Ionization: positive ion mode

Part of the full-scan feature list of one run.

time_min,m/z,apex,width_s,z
16.36,768.726,5.1e0,5,-
16.37,648.645,4.2e1,6,-
16.37,692.695,3.2e1,5,-
16.37,525.517,2.3e1,3,-
16.37,669.586,1.1e1,5,-
16.37,769.718,6.1e0,3,-
16.38,636.638,3.9e1,3,-
16.38,676.663,3.6e1,5,-
16.38,510.514,2.5e1,5,-
16.38,645.613,2.1e1,3,-
16.38,568.464,7.1e0,4,-
16.39,621.613,4.1e1,13,-
16.39,535.488,1.9e1,6,-
16.39,384.361,1.1e1,5,-
16.39,112.518,9.3e0,4,-
16.40,610.644,3.1e1,5,-
16.40,692.719,2.8e1,4,-
16.40,735.682,1.4e1,3,-
16.40,691.682,1.4e1,4,-
16.40,687.649,1.4e1,4,-
16.40,832.625,1.0e1,3,-
16.40,157.098,9.1e0,4,-
16.41,631.590,2.7e1,8,-
16.41,504.451,1.9e1,5,-
16.41,581.592,3.3e1,4,-
16.41,595.597,3.1e1,9,-
16.41,638.224,2.5e1,4,-
16.41,182.201,2.2e1,7,-
16.41,301.169,1.0e1,6,-
16.42,593.589,4.1e1,4,-
16.42,607.604,3.9e1,6,-
16.42,102.132,3.9e1,12,-
16.42,539.542,2.7e1,10,-
16.42,609.623,2.7e1,8,-
16.42,525.525,2.0e1,7,-
16.42,542.579,1.8e1,3,-
16.42,587.535,1.7e1,3,-
16.43,524.517,3.3e1,8,-
16.43,567.567,3.3e1,9,-
16.43,143.965,2.7e1,10,-
16.43,600.559,2.3e1,5,-
16.43,640.212,1.9e1,3,-
16.43,684.651,1.8e1,3,-
16.43,111.524,1.6e1,8,-
16.43,101.511,6.1e0,8,-
16.43,185.119,6.1e0,5,-
16.44,638.659,3.5e1,3,-
16.44,603.564,3.3e1,12,-
16.44,598.627,1.9e1,4,-
16.44,140.998,1.7e1,6,-
16.44,641.590,1.7e1,4,-
16.44,170.105,1.6e1,7,-
16.44,455.446,5.3e0,4,-
16.45,646.636,4.3e1,8,-
16.45,536.521,3.6e1,16,-
16.45,100.511,2.5e1,8,-
16.45,627.572,2.4e1,5,-
16.45,689.678,2.2e1,3,-
16.45,586.517,2.1e1,4,-
16.45,413.286,1.8e1,6,-
16.45,171.148,8.3e0,5,-
16.46,582.605,4.6e1,7,-
16.46,660.649,4.1e1,9,-
16.46,182.198,3.2e1,3,-
16.46,619.612,3.2e1,7,-
16.46,676.679,3.1e1,4,-
16.46,508.490,2.9e1,4,-
16.46,630.595,2.9e1,3,-
16.46,537.523,2.1e1,7,-
16.46,703.714,2.0e1,2,-
16.46,624.200,2.0e1,2,-
16.46,102.096,2.0e1,4,-
16.46,698.659,1.4e1,4,-
16.46,560.519,2.6e1,19,-
16.46,103.962,2.2e1,2,-
16.46,655.611,1.6e1,6,-
16.46,570.466,1.6e1,4,-
16.46,497.486,1.4e1,5,-
16.46,112.521,1.1e1,8,-
16.46,793.567,1.0e1,4,-
16.47,618.610,4.3e1,13,-
16.47,572.537,2.6e1,4,-
16.47,589.558,2.4e1,10,-
16.47,537.512,2.2e1,4,-
16.47,520.495,2.1e1,9,-
16.47,569.591,2.0e1,5,-
16.47,760.734,8.1e0,2,-
16.48,538.545,3.8e1,12,-
16.48,642.596,2.6e1,6,-
16.48,628.578,2.5e1,10,-
16.48,574.534,2.5e1,7,-
16.48,517.468,1.7e1,4,-
16.48,157.088,1.1e1,8,-
16.48,470.466,1.0e1,4,-
16.48,359.241,1.0e1,5,-
16.49,563.528,3.6e1,2,-
16.49,551.532,2.6e1,3,-
16.49,102.089,1.8e1,4,-
16.50,593.575,3.4e1,9,-
16.50,729.641,1.1e1,4,-
